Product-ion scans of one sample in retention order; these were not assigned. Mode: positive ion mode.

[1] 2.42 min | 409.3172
strong (>30%): 205.0799 291.0745 317.9257 230.9286 289.0513 393.1636 262.1631 369.2809 253.1626 386.2815 241.0830 268.0759 293.0400 278.1678 341.1998 392.2015 213.0753 312.1407 369.2006 227.1164
medium (5-30%): 315.0866 178.1340

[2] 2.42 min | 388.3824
strong (>30%): 371.2279 207.1342 250.1544 213.0753 235.1143 309.9684 208.1341 345.3362 226.0082
medium (5-30%): 149.0206 209.1549 225.1534 113.0675 352.1847 369.2388 372.2327 173.0949 295.0669 98.9867 368.1194 355.8537 370.6817

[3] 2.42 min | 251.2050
strong (>30%): 150.0572 191.9552 204.9887 167.9940 186.9242 249.0777 199.0580 211.0903 239.0482 206.0356 206.0784 161.0597 198.9682 249.1451 232.0761
medium (5-30%): 234.0719

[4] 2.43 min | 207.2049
strong (>30%): 198.0318 205.0856 181.0914 204.9602 120.9487 157.9911 107.0806 167.0643 117.0567 168.9238 149.0522
medium (5-30%): 166.0833 198.0654

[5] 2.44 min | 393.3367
strong (>30%): 167.0719 287.9190 180.9601 342.0455 233.0743 279.1342 281.0323 243.0487 300.1195 229.0696 391.1302 240.0798 311.1640 334.9762 309.1700 325.0108 286.0482 301.0993 375.1080 368.9175 315.8605 119.9811

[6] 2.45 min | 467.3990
strong (>30%): 344.1020 252.1219 152.0748 227.0863 283.1479 209.0799 282.1710 241.1323 281.8803 339.2104 451.1472 113.0696 409.9816 338.0167 267.9552 397.0038 447.3978 448.3958 421.9615 423.4465 451.4516 459.3454

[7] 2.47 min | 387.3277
strong (>30%): 207.1349 371.2314 297.0628 110.0829 184.9488 189.1205 208.1272
medium (5-30%): 123.0740 133.0844 135.1167 294.0695 107.0846 302.6862 381.0703 225.1489 247.1295 209.1367 123.0431 239.1404 165.1178 309.1910 151.0760

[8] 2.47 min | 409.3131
strong (>30%): 269.0801 244.9198 367.9779 111.0391 219.2066 158.9655 261.1233 141.0485 279.1275 287.1463 315.0335 148.0795 239.1404 250.0691 268.0861 215.0111 230.2275 214.9265 349.2741 321.0162 181.0485 317.0888

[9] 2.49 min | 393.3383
strong (>30%): 103.0504 345.6653 100.1064 277.0041 388.8748 272.1703 330.1827 160.0185 265.1161 382.2249 303.1158 327.1417 266.0240 271.0946 330.9678 369.0209 205.0400 335.9858 354.4288 375.2662 314.8500 390.9533

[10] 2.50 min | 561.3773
strong (>30%): 291.9850 82.0642 348.1855 244.0363 446.1320 217.0438 298.1992 430.1266 392.2330 223.0563 463.1447 451.9508 285.1302 490.5290 524.2251 385.0271 408.9631 475.9893 271.8717 503.0534
medium (5-30%): 304.0310

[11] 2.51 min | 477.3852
strong (>30%): 406.0588 294.1548 447.2043 172.9823 259.0375 401.1618 207.9852 262.1501 155.0634 286.7115 316.3027 213.0926 328.8714 410.1791 256.1218 356.9618 150.0766 364.3531 268.0725 234.8793 402.8933
medium (5-30%): 212.8052

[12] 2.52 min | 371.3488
strong (>30%): 151.0728 219.0594 114.1109 133.0817 251.1024 265.1646 253.0454 355.2383 157.1044 278.0515 279.0644 233.1473 248.1065 221.0311 369.1919 369.1240 369.3037 214.1221 309.1910 257.7645 177.1129

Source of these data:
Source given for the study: Homo sapiens
Instrument: maXis
Data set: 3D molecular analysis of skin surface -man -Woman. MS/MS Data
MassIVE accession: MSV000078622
